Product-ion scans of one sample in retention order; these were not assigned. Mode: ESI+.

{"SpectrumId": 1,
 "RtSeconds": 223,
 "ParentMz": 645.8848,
 "ms2": [[89.0583, 72], [133.0843, 65], [144.0746, 22], [166.0898, 19], [177.1133, 25], [221.1374, 28], [634.9008, 40], [635.3979, 20], [637.3691, 48], [637.8715, 33], [643.4088, 42], [643.9086, 26], [644.0135, 29], [645.8868, 100]]}

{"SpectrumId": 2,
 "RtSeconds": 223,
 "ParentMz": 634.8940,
 "ms2": [[87.0435, 17], [89.0583, 69], [117.0896, 14], [133.0842, 100], [175.0935, 11], [177.1123, 26], [188.1022, 9], [221.1376, 31], [254.1393, 13], [320.1851, 9], [623.3602, 11], [626.3875, 12], [633.3375, 27], [634.8955, 21]]}

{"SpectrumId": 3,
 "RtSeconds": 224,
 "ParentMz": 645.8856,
 "ms2": [[89.0585, 71], [133.0851, 93], [177.1094, 51], [188.1039, 10], [221.1360, 15], [298.1678, 10], [634.8918, 30], [635.3949, 19], [635.8987, 16], [637.3721, 53], [637.8753, 13], [643.4091, 51], [643.9089, 30], [645.8830, 100]]}

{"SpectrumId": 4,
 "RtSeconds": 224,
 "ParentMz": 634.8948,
 "ms2": [[80.0547, 17], [89.0580, 100], [133.0844, 93], [144.0747, 21], [177.1116, 49], [188.1036, 18], [199.1245, 20], [210.1141, 30], [221.1395, 21], [254.1395, 24], [265.1646, 20], [274.1802, 20], [633.3488, 24], [634.8914, 23]]}

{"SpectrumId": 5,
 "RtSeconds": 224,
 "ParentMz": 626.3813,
 "ms2": [[87.0435, 5], [89.0589, 12], [133.0849, 21], [177.1120, 9], [221.1400, 7], [243.9407, 5], [245.9359, 7], [393.9636, 4], [477.9897, 4], [541.0069, 10], [559.0115, 5], [622.0348, 6], [623.0319, 100], [624.0339, 32]]}

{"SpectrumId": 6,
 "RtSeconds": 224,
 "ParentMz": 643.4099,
 "ms2": [[87.0436, 16], [89.0583, 94], [107.0677, 13], [133.0847, 100], [166.0898, 17], [177.1116, 58], [221.1377, 34], [300.1974, 14], [551.3127, 15], [631.5490, 12], [634.8982, 44], [635.4036, 28], [637.3790, 23], [643.4048, 48]]}

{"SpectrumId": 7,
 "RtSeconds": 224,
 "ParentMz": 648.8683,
 "ms2": [[89.0582, 99], [133.0850, 100], [144.0748, 15], [166.0891, 15], [177.1110, 46], [193.0477, 18], [199.1240, 24], [221.1386, 28], [637.3745, 29], [637.8787, 30], [645.8824, 60], [646.3852, 49], [646.8906, 33], [648.8671, 82]]}

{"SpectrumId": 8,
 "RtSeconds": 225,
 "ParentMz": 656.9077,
 "ms2": [[87.0428, 29], [89.0584, 52], [90.0608, 13], [102.0684, 13], [133.0837, 100], [177.1130, 44], [199.1288, 17], [210.1188, 19], [221.1365, 21], [243.1523, 14], [648.9056, 21], [653.8735, 13], [655.3524, 18], [656.9011, 43]]}

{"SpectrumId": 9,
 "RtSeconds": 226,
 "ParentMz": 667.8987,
 "ms2": [[89.0584, 100], [133.0838, 65], [134.0864, 13], [177.1089, 69], [188.1017, 14], [193.0470, 24], [221.1392, 28], [265.1618, 16], [656.9167, 23], [657.9103, 15], [659.3831, 16], [665.4208, 45], [665.9261, 26], [667.9012, 80]]}

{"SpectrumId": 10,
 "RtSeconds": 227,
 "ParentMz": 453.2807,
 "ms2": [[80.0539, 12], [87.0425, 12], [89.0585, 100], [117.0908, 11], [131.0672, 14], [133.0854, 55], [144.0774, 29], [146.0929, 10], [155.0977, 12], [166.0905, 28], [177.1115, 44], [199.1267, 26], [221.1340, 20], [265.1612, 11]]}

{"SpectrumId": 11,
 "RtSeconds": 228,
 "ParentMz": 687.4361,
 "ms2": [[89.0594, 76], [133.0845, 100], [144.0764, 20], [177.1111, 66], [254.1423, 21], [287.1714, 17], [341.2338, 16], [534.6472, 17], [613.2895, 19], [678.9285, 66], [679.4269, 35], [679.9232, 23], [681.3940, 43], [687.4361, 94]]}

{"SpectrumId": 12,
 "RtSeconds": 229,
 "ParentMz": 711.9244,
 "ms2": [[89.0597, 76], [133.0839, 69], [144.0764, 29], [177.1124, 41], [188.1095, 17], [193.0483, 31], [221.1390, 26], [237.0737, 23], [692.4320, 26], [700.9340, 57], [709.4452, 100], [709.9525, 81], [710.3323, 17], [711.9189, 95]]}

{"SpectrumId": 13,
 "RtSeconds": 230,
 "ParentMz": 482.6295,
 "ms2": [[89.0590, 100], [102.0670, 20], [124.0802, 18], [133.0838, 95], [144.0750, 19], [146.0928, 22], [155.1003, 11], [166.0892, 47], [168.1067, 10], [177.1080, 25], [199.1256, 34], [210.1133, 11], [221.1385, 30], [265.1697, 12]]}

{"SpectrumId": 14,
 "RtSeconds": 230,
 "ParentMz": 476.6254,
 "ms2": [[80.0548, 21], [89.0574, 100], [102.0681, 29], [124.0798, 27], [133.0828, 89], [134.0894, 10], [144.0698, 9], [155.0956, 24], [166.0854, 20], [175.0936, 9], [177.1128, 68], [188.0986, 8], [199.1250, 22], [254.1393, 10]]}

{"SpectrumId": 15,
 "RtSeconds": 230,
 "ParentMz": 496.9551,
 "ms2": [[89.0582, 100], [124.0785, 33], [133.0849, 77], [144.0742, 34], [166.0881, 51], [177.1108, 44], [188.1020, 22], [199.1237, 23], [210.1187, 15], [221.1178, 27], [221.1342, 33], [254.1439, 21], [396.3195, 15], [494.2840, 14]]}

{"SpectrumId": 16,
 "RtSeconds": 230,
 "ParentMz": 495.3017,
 "ms2": [[89.0578, 100], [124.0834, 19], [133.0848, 71], [146.0928, 21], [166.0886, 29], [175.0879, 13], [177.1085, 38], [188.1020, 16], [210.1161, 13], [221.1390, 20], [254.1391, 22], [265.1645, 15], [414.3409, 19], [491.2748, 13]]}

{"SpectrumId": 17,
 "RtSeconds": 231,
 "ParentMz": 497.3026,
 "ms2": [[80.0545, 11], [87.0422, 18], [89.0588, 67], [124.0804, 16], [131.0667, 14], [133.0855, 100], [144.0777, 20], [166.0900, 19], [177.1113, 66], [188.1029, 17], [221.1375, 31], [232.1298, 23], [265.1641, 11], [353.1964, 10]]}

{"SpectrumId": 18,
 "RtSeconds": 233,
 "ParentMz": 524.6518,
 "ms2": [[89.0583, 78], [102.0647, 10], [133.0862, 100], [144.0750, 10], [155.1003, 17], [166.0890, 31], [177.1115, 35], [188.1002, 10], [221.1378, 24], [239.1511, 10], [254.1425, 11], [265.1615, 16], [518.9857, 12], [520.9731, 15]]}

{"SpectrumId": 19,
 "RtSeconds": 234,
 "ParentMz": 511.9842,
 "ms2": [[87.0434, 26], [89.0579, 100], [102.0671, 24], [103.0403, 31], [133.0867, 92], [144.0785, 32], [146.0938, 27], [155.0974, 40], [166.0886, 37], [177.1108, 78], [199.1268, 49], [215.1243, 27], [221.1400, 29], [265.1661, 29]]}

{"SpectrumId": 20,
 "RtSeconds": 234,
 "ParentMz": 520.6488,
 "ms2": [[80.0543, 19], [87.0422, 14], [89.0582, 58], [124.0805, 38], [133.0848, 100], [155.0999, 25], [166.0896, 25], [177.1113, 61], [190.1204, 10], [199.1259, 24], [221.1373, 27], [232.1323, 14], [254.1431, 10], [481.2584, 10]]}

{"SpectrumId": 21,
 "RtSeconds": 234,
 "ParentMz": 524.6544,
 "ms2": [[89.0585, 100], [102.0676, 20], [133.0858, 92], [144.0754, 22], [146.0932, 19], [155.0998, 26], [166.0878, 26], [177.1113, 67], [188.0984, 21], [210.1172, 32], [221.1166, 16], [221.1369, 31], [265.1619, 16], [295.6980, 14]]}

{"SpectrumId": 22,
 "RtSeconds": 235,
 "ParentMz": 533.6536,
 "ms2": [[80.0544, 24], [89.0583, 76], [102.0671, 30], [117.0893, 16], [124.0801, 20], [133.0847, 100], [146.0920, 30], [155.0955, 22], [177.1122, 70], [188.1052, 22], [210.1136, 18], [221.1402, 22], [232.1300, 14], [265.1617, 15]]}

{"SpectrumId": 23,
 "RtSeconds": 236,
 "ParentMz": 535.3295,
 "ms2": [[80.0541, 14], [87.0439, 16], [89.0580, 71], [102.0662, 28], [124.0790, 27], [133.0855, 100], [146.0934, 26], [155.0988, 40], [168.1077, 16], [177.1104, 71], [199.1233, 19], [221.1395, 31], [243.1491, 12], [254.1430, 13]]}

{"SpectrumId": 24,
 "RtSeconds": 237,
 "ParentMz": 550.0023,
 "ms2": [[80.0543, 23], [89.0591, 80], [102.0663, 27], [124.0797, 36], [131.0677, 9], [133.0855, 100], [146.0903, 17], [155.0975, 33], [177.1107, 98], [199.1247, 36], [212.1343, 8], [221.1379, 34], [265.1638, 18], [287.1770, 10]]}

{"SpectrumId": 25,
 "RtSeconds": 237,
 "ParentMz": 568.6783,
 "ms2": [[89.0589, 76], [124.0781, 23], [133.0835, 100], [144.0742, 35], [166.0934, 35], [177.1121, 72], [188.1044, 19], [199.1281, 56], [210.1142, 14], [221.1401, 18], [243.1439, 22], [276.1534, 21], [563.3345, 16], [564.6641, 30]]}

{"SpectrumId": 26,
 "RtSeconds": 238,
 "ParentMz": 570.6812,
 "ms2": [[80.0545, 20], [89.0583, 66], [102.0666, 16], [124.0802, 22], [133.0841, 100], [166.0891, 32], [177.1095, 45], [178.1158, 16], [188.1027, 38], [199.1275, 17], [210.1146, 27], [221.1386, 33], [232.1318, 19], [254.1412, 25]]}

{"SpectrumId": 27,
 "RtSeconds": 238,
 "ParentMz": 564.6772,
 "ms2": [[87.0451, 22], [89.0586, 84], [133.0855, 100], [144.0774, 20], [155.1000, 45], [166.0905, 30], [168.1031, 19], [177.1107, 80], [190.1187, 18], [199.1213, 44], [221.1369, 57], [243.1544, 46], [263.1457, 21], [265.1624, 25]]}

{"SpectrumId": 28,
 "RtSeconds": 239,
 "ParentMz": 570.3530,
 "ms2": [[87.0424, 10], [89.0588, 63], [90.0615, 13], [102.0698, 10], [133.0857, 100], [146.0952, 16], [173.0125, 10], [177.1106, 18], [190.1264, 13], [199.1206, 14], [221.1366, 30], [232.1336, 14], [297.1988, 12], [404.1729, 10]]}

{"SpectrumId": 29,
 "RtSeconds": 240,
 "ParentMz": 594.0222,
 "ms2": [[80.0548, 14], [87.0452, 12], [89.0576, 53], [115.0753, 13], [124.0791, 29], [133.0848, 100], [144.0779, 19], [155.1002, 14], [166.0876, 12], [168.1018, 13], [177.1127, 47], [199.1276, 32], [221.1385, 42], [298.1735, 11]]}

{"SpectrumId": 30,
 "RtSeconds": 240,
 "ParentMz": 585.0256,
 "ms2": [[89.0578, 72], [133.0853, 61], [144.0789, 19], [146.0850, 19], [177.1110, 100], [210.1186, 23], [221.1374, 19], [232.1384, 19], [243.1513, 21], [287.1766, 19], [300.1832, 17], [309.1818, 15], [558.0189, 20], [579.3401, 19]]}

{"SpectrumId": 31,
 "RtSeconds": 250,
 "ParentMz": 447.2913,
 "ms2": [[128.0666, 3], [133.0858, 3], [161.1259, 3], [163.1440, 2], [193.0544, 5], [237.0701, 3], [271.1879, 2], [428.3134, 27], [429.3184, 10], [431.3294, 3], [432.3177, 3], [445.2195, 4], [445.2652, 3], [447.2927, 100]]}

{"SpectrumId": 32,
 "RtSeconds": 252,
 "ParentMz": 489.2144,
 "ms2": [[133.0831, 12], [161.0599, 24], [177.1124, 15], [188.1016, 12], [197.0464, 15], [215.1245, 12], [248.8904, 14], [269.1087, 12], [349.1707, 12], [395.1160, 12], [411.1873, 11], [472.1966, 18], [486.2916, 12], [489.2107, 100]]}

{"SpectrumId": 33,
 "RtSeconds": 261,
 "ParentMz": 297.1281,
 "ms2": [[79.0532, 7], [95.0844, 5], [109.0956, 7], [110.1065, 6], [119.0678, 5], [155.0985, 10], [157.1030, 5], [161.0938, 5], [177.1712, 8], [237.1080, 5], [254.1552, 6], [261.2367, 5], [295.1535, 15], [297.1275, 100]]}

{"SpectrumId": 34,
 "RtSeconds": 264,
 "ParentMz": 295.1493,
 "ms2": [[84.0071, 8], [85.0624, 7], [99.0793, 8], [147.1155, 7], [153.1284, 9], [165.0261, 10], [182.0815, 7], [209.1555, 7], [213.1411, 9], [228.0292, 8], [235.1257, 12], [236.1369, 21], [249.1470, 9], [295.1510, 100]]}

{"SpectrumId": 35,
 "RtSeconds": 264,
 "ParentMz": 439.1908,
 "ms2": [[95.0833, 8], [97.0680, 11], [115.0718, 9], [151.1126, 8], [156.0913, 11], [203.2218, 10], [216.1709, 11], [319.1469, 21], [379.1719, 24], [417.1544, 12], [424.2764, 13], [437.1363, 11], [437.1817, 11], [439.1893, 100]]}

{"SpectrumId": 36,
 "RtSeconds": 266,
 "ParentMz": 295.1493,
 "ms2": [[93.0736, 12], [97.0993, 6], [107.0842, 6], [119.0830, 8], [123.1146, 7], [133.1014, 6], [153.1269, 6], [160.1184, 6], [175.1098, 9], [179.0311, 6], [235.1235, 18], [272.8623, 6], [293.1259, 9], [295.1532, 100]]}

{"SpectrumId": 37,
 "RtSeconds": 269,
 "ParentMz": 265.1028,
 "ms2": [[98.9810, 9], [121.0974, 10], [207.0250, 7], [213.0455, 5], [215.2218, 9], [242.0291, 7], [250.2154, 5], [265.1029, 100]]}

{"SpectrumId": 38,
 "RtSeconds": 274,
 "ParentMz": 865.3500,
 "ms2": [[133.0871, 16], [239.1031, 7], [384.2124, 9], [401.2568, 10], [453.2603, 12], [498.9512, 8], [543.1851, 8], [552.8716, 8], [599.0852, 8], [701.2546, 8], [755.0706, 8], [834.6447, 9], [861.3994, 8], [865.3467, 100]]}

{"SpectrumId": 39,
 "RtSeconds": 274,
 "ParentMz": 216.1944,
 "ms2": [[87.0421, 13], [151.1394, 5], [153.0063, 6], [153.9342, 5], [156.1757, 25], [174.1873, 57], [175.0629, 9], [175.1883, 4], [189.0982, 7], [195.0063, 5], [196.0891, 7], [198.1812, 8], [216.1930, 100]]}

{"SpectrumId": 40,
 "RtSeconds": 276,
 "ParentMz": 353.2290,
 "ms2": [[84.0822, 11], [130.0421, 6], [133.0996, 6], [137.1296, 6], [193.1229, 11], [248.1628, 6], [249.1366, 5], [296.2286, 7], [299.1033, 6], [321.1823, 9], [335.2252, 7], [339.0071, 7], [351.2072, 8], [353.2290, 100]]}

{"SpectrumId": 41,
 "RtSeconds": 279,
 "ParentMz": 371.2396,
 "ms2": [[131.0904, 14], [133.0835, 9], [165.0082, 8], [243.9356, 7], [247.9290, 9], [297.9843, 9], [319.1482, 7], [329.1181, 11], [338.6974, 10], [339.7428, 9], [344.1715, 9], [348.7094, 11], [358.0249, 8], [371.2390, 100]]}

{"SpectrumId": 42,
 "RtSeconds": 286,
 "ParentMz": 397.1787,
 "ms2": [[96.0891, 8], [98.9811, 8], [125.1314, 7], [131.9736, 11], [173.0742, 10], [226.9740, 7], [251.1168, 8], [257.2072, 9], [273.1286, 8], [296.1147, 12], [348.0620, 9], [372.2025, 11], [395.2263, 17], [397.1777, 100]]}

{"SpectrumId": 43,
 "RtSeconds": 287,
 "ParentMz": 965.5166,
 "ms2": [[281.0636, 5], [331.1005, 8], [333.1726, 5], [349.1014, 5], [379.0820, 6], [415.1219, 7], [445.1319, 12], [479.1566, 5], [489.1188, 7], [507.1237, 19], [508.1343, 8], [702.2869, 5], [908.4142, 5], [965.5144, 100]]}

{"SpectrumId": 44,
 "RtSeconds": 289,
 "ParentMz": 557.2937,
 "ms2": [[81.0706, 9], [199.1302, 8], [228.1154, 9], [245.1447, 10], [291.2210, 9], [297.2526, 12], [309.2365, 15], [312.2280, 10], [389.7979, 14], [418.7953, 9], [475.8482, 9], [512.3668, 12], [555.2388, 20], [557.2883, 100]]}

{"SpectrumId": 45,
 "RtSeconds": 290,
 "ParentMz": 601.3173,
 "ms2": [[188.1023, 9], [206.1235, 10], [215.7995, 7], [287.1630, 10], [355.2209, 8], [389.1722, 7], [413.2190, 10], [479.2245, 12], [510.2601, 9], [563.3038, 7], [580.7497, 7], [598.2621, 11], [599.2783, 17], [601.3208, 100]]}

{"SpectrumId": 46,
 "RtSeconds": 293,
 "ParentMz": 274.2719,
 "ms2": [[88.0745, 100], [106.0842, 38], [192.1679, 58], [229.9841, 47], [252.9603, 47], [254.9659, 49], [255.2522, 56], [256.2633, 36], [268.0523, 67]]}

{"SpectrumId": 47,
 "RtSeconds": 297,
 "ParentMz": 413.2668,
 "ms2": [[110.1019, 6], [137.1085, 8], [149.1307, 7], [175.1440, 6], [197.1306, 8], [206.9634, 9], [207.0649, 6], [241.1421, 6], [251.1185, 8], [287.1710, 8], [324.1510, 7], [376.2832, 6], [411.1929, 20], [413.2688, 100]]}

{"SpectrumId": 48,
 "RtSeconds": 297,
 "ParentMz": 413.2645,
 "ms2": [[135.1141, 7], [195.0848, 6], [197.0243, 9], [215.1416, 9], [228.8995, 9], [247.1514, 9], [255.2132, 6], [271.0855, 7], [271.2057, 8], [308.2316, 7], [381.3139, 7], [399.2284, 8], [411.1896, 7], [413.2691, 100]]}

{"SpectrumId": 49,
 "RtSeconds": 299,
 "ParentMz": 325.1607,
 "ms2": [[81.0676, 8], [109.9585, 6], [144.0857, 6], [174.9924, 6], [177.1133, 6], [205.1308, 7], [205.1598, 6], [228.8901, 7], [241.1817, 5], [251.0353, 7], [265.1360, 41], [266.1470, 6], [323.1552, 22], [325.1591, 100]]}

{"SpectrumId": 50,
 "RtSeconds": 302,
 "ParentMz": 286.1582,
 "ms2": [[83.0747, 6], [99.9844, 5], [115.0519, 15], [122.0976, 8], [134.1024, 5], [135.0439, 25], [143.0471, 23], [151.0957, 7], [173.0538, 6], [201.0537, 100], [202.1331, 7], [203.0604, 6], [210.2081, 6], [284.2934, 6]]}

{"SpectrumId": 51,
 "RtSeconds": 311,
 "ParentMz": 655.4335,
 "ms2": [[89.0608, 9], [98.9827, 10], [147.1158, 11], [307.2357, 17], [325.2512, 50], [326.2538, 12], [335.2397, 14], [353.2482, 18], [354.2499, 10], [371.2572, 100], [372.2610, 33], [389.2692, 73], [390.2700, 23], [655.4342, 21]]}

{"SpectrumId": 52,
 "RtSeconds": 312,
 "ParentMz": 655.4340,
 "ms2": [[98.9839, 9], [147.1136, 8], [161.1286, 5], [307.2374, 7], [325.2510, 60], [326.2521, 13], [335.2354, 6], [353.2462, 13], [358.1462, 5], [371.2567, 100], [372.2581, 25], [389.2671, 52], [390.2690, 8], [655.4317, 12]]}

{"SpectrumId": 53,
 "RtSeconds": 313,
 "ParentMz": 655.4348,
 "ms2": [[145.0997, 9], [147.1147, 13], [307.2394, 10], [325.2508, 35], [326.2578, 10], [335.2323, 7], [343.1246, 10], [353.2461, 13], [357.1464, 12], [371.2577, 100], [372.2614, 28], [389.2683, 63], [390.2770, 8], [655.4329, 22]]}

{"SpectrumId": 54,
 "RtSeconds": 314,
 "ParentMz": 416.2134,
 "ms2": [[78.0295, 2], [107.0842, 4], [117.0683, 6], [119.0848, 100], [120.0884, 15], [129.0535, 3], [135.0797, 23], [195.1811, 2], [221.1533, 4], [281.1771, 3], [391.1477, 4], [409.1536, 6]]}

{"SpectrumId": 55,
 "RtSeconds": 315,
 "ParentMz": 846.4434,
 "ms2": [[119.0845, 49], [241.2019, 9], [281.1369, 26], [311.2879, 9], [320.8789, 9], [411.2703, 9], [415.2129, 100], [416.2234, 16], [432.2024, 12], [432.2423, 42], [437.1957, 53], [495.1723, 10], [535.2438, 11], [844.5209, 9]]}

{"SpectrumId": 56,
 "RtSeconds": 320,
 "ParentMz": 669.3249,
 "ms2": [[321.1446, 10], [327.1885, 8], [344.1840, 8], [357.1421, 100], [358.1479, 20], [363.0282, 9], [371.1652, 8], [405.1727, 10], [577.1110, 8], [610.2359, 8], [655.3264, 11], [666.9140, 9], [667.3440, 14], [669.3234, 15]]}

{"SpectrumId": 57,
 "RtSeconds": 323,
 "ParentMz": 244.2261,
 "ms2": [[77.0033, 7], [93.0695, 9], [95.0841, 6], [123.1156, 12], [151.1494, 6], [154.0358, 7], [183.1738, 23], [184.1792, 7], [202.2164, 31], [203.2231, 6], [209.0846, 9], [226.2179, 15], [227.2040, 10], [244.2232, 100]]}

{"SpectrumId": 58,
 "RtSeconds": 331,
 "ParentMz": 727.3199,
 "ms2": [[81.0687, 9], [139.0483, 11], [175.0886, 11], [225.1609, 26], [283.2093, 9], [607.2739, 22], [649.7327, 9], [665.3126, 27], [667.2932, 33], [686.7120, 9], [703.2148, 10], [725.2128, 9], [725.3298, 40], [727.3162, 100]]}

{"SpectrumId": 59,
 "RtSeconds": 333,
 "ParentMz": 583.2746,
 "ms2": [[131.0831, 6], [173.1286, 9], [177.1125, 7], [201.1652, 15], [343.1919, 9], [461.2466, 9], [463.2288, 10], [521.2787, 6], [522.2784, 9], [523.2479, 30], [524.2462, 6], [558.0171, 12], [581.2919, 71], [583.2773, 100]]}

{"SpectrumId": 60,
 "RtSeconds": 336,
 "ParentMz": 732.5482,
 "ms2": [[89.0630, 20], [121.0657, 15], [143.0875, 18], [169.1030, 22], [170.0868, 16], [204.0471, 15], [237.1253, 17], [277.0938, 15], [297.1922, 44], [405.1769, 15], [437.1958, 19], [530.6791, 18], [615.3347, 18], [732.5521, 100]]}

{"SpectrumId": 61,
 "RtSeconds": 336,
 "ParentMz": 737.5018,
 "ms2": [[120.0815, 2], [121.0648, 2], [155.0850, 2], [359.2142, 2], [363.2133, 2], [401.1548, 2], [421.1334, 2], [439.2321, 2], [555.2626, 2], [653.2413, 2], [733.5620, 2], [734.3611, 3], [734.5552, 3], [737.5018, 100]]}

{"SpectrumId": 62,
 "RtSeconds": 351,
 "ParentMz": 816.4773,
 "ms2": [[163.1088, 11], [230.9884, 13], [313.2687, 31], [371.1619, 13], [415.2178, 18], [433.2348, 30], [443.2903, 11], [454.1694, 12], [476.2764, 100], [609.8691, 11], [737.5251, 15], [771.0087, 11], [813.3613, 13], [814.5009, 13]]}

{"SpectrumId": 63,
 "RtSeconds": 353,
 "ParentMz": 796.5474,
 "ms2": [[95.0855, 4], [133.0826, 8], [178.1145, 4], [179.1428, 5], [325.1837, 5], [373.1595, 5], [422.2587, 5], [439.2647, 6], [454.2962, 8], [469.2640, 5], [708.3757, 4], [792.7579, 4], [793.6133, 6], [796.5435, 100]]}

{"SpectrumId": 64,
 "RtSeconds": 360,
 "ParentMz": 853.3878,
 "ms2": [[121.1030, 10], [147.1215, 9], [324.2467, 10], [387.1727, 10], [407.1941, 9], [411.2528, 12], [494.2598, 10], [673.3146, 21], [733.3466, 9], [735.4060, 10], [793.3428, 15], [794.3725, 12], [807.1569, 9], [853.3802, 100]]}

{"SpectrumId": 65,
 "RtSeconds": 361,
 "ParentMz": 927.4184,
 "ms2": [[155.0864, 27], [183.1195, 18], [203.1408, 18], [359.2429, 21], [385.1773, 28], [685.3539, 21], [686.3524, 19], [710.3273, 18], [867.3831, 27], [867.4221, 23], [923.0274, 20], [925.3828, 22], [925.4419, 91], [927.4105, 100]]}

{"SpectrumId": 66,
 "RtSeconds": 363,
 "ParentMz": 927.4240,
 "ms2": [[133.9678, 14], [305.2318, 17], [340.2964, 14], [385.1740, 15], [498.5904, 12], [505.2880, 19], [625.3257, 14], [685.3728, 13], [745.4695, 12], [747.3501, 15], [770.4664, 13], [867.4244, 23], [925.4408, 90], [927.4248, 100]]}

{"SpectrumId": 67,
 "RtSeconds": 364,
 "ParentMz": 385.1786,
 "ms2": [[83.0848, 6], [84.0791, 10], [123.1144, 7], [205.1968, 8], [227.1286, 9], [257.1260, 8], [265.1755, 8], [309.2746, 9], [339.1193, 5], [356.1910, 8], [358.1187, 8], [360.1764, 7], [374.0425, 13], [385.1777, 100]]}

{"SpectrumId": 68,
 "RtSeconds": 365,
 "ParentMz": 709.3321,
 "ms2": [[147.1127, 14], [247.2000, 9], [252.1371, 8], [275.2087, 12], [364.1987, 10], [470.2609, 13], [529.2748, 8], [589.2975, 9], [591.3094, 9], [649.3174, 11], [675.7437, 9], [706.4534, 9], [706.6807, 8], [709.3427, 100]]}

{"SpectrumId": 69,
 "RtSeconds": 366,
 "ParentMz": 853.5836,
 "ms2": [[87.0428, 8], [147.0363, 7], [221.1265, 7], [243.1735, 9], [385.1630, 7], [433.2369, 12], [555.2898, 10], [654.3868, 9], [673.3335, 9], [704.4273, 7], [793.3615, 8], [849.6198, 14], [850.4778, 10], [853.5918, 100]]}

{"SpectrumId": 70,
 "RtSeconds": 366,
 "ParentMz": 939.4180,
 "ms2": [[161.0964, 11], [191.1160, 12], [193.0505, 19], [211.0484, 11], [385.1785, 11], [459.2470, 22], [599.1264, 16], [600.1177, 17], [639.3177, 11], [640.3336, 14], [879.4109, 12], [933.0584, 11], [935.4749, 13], [939.4299, 100]]}

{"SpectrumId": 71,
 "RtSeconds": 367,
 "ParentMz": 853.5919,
 "ms2": [[352.2316, 4], [433.2294, 9], [477.2028, 4], [481.3114, 5], [509.0551, 5], [547.7495, 4], [587.2661, 4], [707.3455, 5], [779.5123, 6], [793.3857, 6], [795.3982, 5], [849.4723, 5], [851.4039, 6], [853.5904, 100]]}

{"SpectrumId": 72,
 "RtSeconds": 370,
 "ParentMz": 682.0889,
 "ms2": [[87.0443, 25], [89.0584, 73], [121.0643, 22], [124.0812, 26], [133.0839, 96], [144.0752, 37], [177.1099, 70], [221.1410, 38], [247.2040, 22], [291.2295, 36], [363.1744, 22], [680.1010, 80], [680.4417, 52], [682.0963, 100]]}

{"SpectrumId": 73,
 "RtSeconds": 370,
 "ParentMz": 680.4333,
 "ms2": [[85.0998, 19], [87.0434, 16], [89.0585, 65], [124.0779, 20], [133.0855, 100], [165.0918, 22], [166.0892, 32], [177.1101, 34], [221.1374, 24], [247.2057, 24], [265.1672, 17], [291.2289, 36], [298.1703, 16], [680.4335, 27]]}

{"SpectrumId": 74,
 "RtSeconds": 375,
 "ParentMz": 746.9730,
 "ms2": [[89.0586, 26], [133.0844, 34], [177.1114, 20], [221.1381, 13], [243.1517, 8], [247.2047, 15], [265.1638, 10], [291.2306, 12], [735.9821, 10], [736.4794, 7], [738.4592, 9], [744.4965, 50], [744.9965, 44], [746.9746, 100]]}

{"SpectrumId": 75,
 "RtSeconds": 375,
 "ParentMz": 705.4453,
 "ms2": [[89.0585, 38], [121.0639, 18], [133.0847, 38], [147.0785, 8], [177.1111, 25], [199.1261, 12], [221.1396, 16], [247.2066, 13], [291.2297, 20], [451.2300, 9], [694.4316, 16], [694.9402, 10], [702.9463, 100], [703.4485, 69]]}

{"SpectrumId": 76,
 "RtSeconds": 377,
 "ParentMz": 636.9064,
 "ms2": [[85.0998, 18], [89.0592, 54], [121.0646, 18], [133.0851, 79], [177.1104, 37], [221.1395, 17], [247.2076, 31], [291.2306, 25], [407.2029, 21], [625.9188, 17], [626.4088, 14], [628.3929, 22], [634.4351, 44], [636.9056, 100]]}

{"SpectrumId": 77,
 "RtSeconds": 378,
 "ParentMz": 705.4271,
 "ms2": [[89.0587, 17], [121.0639, 9], [133.0852, 19], [177.1121, 16], [221.1381, 6], [227.2012, 8], [247.2048, 9], [291.2282, 8], [451.2313, 7], [694.4290, 7], [694.9338, 6], [702.9476, 62], [703.4470, 49], [705.4234, 100]]}

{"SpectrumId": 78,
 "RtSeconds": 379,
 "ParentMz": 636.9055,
 "ms2": [[89.0585, 51], [133.0857, 40], [177.1111, 25], [209.1171, 12], [247.2047, 20], [291.2291, 16], [579.3087, 11], [625.9147, 13], [628.3881, 16], [628.8936, 18], [629.3983, 18], [634.4229, 27], [634.9337, 28], [636.9071, 100]]}

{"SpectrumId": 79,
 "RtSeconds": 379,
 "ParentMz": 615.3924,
 "ms2": [[87.0425, 27], [89.0582, 96], [121.0632, 30], [133.0854, 100], [177.1111, 64], [221.1379, 31], [227.1975, 27], [247.2058, 40], [603.9074, 45], [606.3793, 35], [606.8856, 27], [612.4193, 30], [612.9158, 33], [615.3996, 90]]}

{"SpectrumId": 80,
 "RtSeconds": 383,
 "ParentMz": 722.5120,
 "ms2": [[89.0592, 16], [121.0617, 6], [133.0829, 21], [175.0954, 4], [247.2088, 9], [291.2341, 10], [605.3373, 7], [641.3480, 5], [663.3718, 6], [705.4808, 10], [706.4871, 4], [719.4889, 12], [720.4896, 8], [722.5024, 100]]}

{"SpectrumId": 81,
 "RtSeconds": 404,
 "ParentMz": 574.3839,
 "ms2": [[89.0624, 81], [133.0828, 91], [134.0913, 80], [163.1486, 66], [177.1080, 90], [242.2790, 80], [254.1401, 70], [259.2523, 71], [319.2642, 97], [397.2930, 54], [457.2809, 63], [525.3574, 54], [571.3538, 100], [572.0235, 53]]}

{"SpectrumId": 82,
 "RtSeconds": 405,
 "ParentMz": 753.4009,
 "ms2": [[147.1178, 6], [177.1064, 7], [188.1055, 8], [453.3080, 6], [513.3188, 8], [573.3424, 15], [574.3417, 7], [633.3491, 11], [691.3866, 8], [693.3834, 14], [694.3887, 12], [751.4237, 37], [751.5194, 25], [753.4037, 100]]}

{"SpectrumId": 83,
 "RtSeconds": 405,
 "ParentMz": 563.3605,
 "ms2": [[89.0592, 16], [102.0664, 9], [133.0836, 24], [177.1220, 9], [210.1153, 18], [221.1378, 11], [375.2051, 8], [461.2435, 10], [505.2639, 12], [552.8676, 24], [553.3649, 12], [560.8783, 11], [561.4024, 15], [563.3585, 100]]}

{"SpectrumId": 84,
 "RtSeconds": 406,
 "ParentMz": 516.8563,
 "ms2": [[89.0585, 100], [99.1163, 24], [133.0842, 33], [155.0991, 15], [166.0986, 12], [177.1116, 36], [197.1591, 17], [221.1281, 17], [243.1508, 16], [245.1499, 14], [259.2448, 13], [414.7603, 15], [415.2628, 17], [508.3364, 43]]}

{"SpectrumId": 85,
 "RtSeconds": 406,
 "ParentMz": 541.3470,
 "ms2": [[89.0166, 7], [89.0596, 14], [133.0877, 7], [177.1124, 23], [199.1292, 8], [217.1986, 9], [221.1389, 10], [301.2149, 8], [377.2238, 7], [439.7575, 7], [530.3561, 9], [538.8760, 11], [539.3706, 7], [541.3474, 100]]}

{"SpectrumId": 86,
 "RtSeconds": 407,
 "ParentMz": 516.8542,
 "ms2": [[80.0545, 27], [85.0990, 24], [89.0588, 43], [117.0904, 22], [133.0826, 48], [166.0918, 25], [177.1105, 100], [188.1014, 24], [210.1111, 42], [221.1366, 44], [254.1424, 37], [395.7217, 21], [417.7404, 33], [516.8546, 67]]}

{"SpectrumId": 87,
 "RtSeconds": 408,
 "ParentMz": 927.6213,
 "ms2": [[133.0833, 5], [161.1307, 4], [177.1102, 4], [187.1490, 4], [625.3622, 4], [685.3949, 4], [863.4845, 4], [865.4617, 6], [923.5032, 12], [923.6760, 8], [924.5128, 8], [924.6699, 7], [925.4801, 32], [927.6255, 100]]}

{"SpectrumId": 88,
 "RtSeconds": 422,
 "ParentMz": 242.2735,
 "ms2": [[79.0528, 35], [85.0967, 100], [99.1157, 39]]}

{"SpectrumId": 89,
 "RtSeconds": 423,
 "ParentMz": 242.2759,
 "ms2": [[85.0991, 100], [226.2157, 40], [240.2937, 31], [240.7724, 28]]}

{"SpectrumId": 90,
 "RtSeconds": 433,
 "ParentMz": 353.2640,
 "ms2": [[95.0169, 8], [111.1198, 14], [117.0731, 21], [147.0849, 10], [227.1990, 9], [296.2955, 14], [313.2856, 9], [331.1211, 9], [331.3055, 100], [332.3075, 11], [336.0491, 10], [338.3403, 11], [349.3130, 21], [353.2687, 66]]}

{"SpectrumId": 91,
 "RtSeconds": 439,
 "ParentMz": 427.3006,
 "ms2": [[91.0529, 2], [100.0772, 2], [115.0726, 2], [134.9945, 2], [184.0574, 3], [185.0410, 2], [327.2305, 1], [342.9174, 2], [367.2827, 2], [369.2230, 1], [388.1636, 1], [424.6819, 1], [425.3425, 1], [427.3034, 100]]}

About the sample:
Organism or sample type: Homo sapiens
Mass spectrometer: maXis impact HD
Extract: 90% ethanol-water
Method: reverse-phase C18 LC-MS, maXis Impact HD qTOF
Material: stool (fecal swab)
Data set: American Gut Phase 1 - Metabolomics
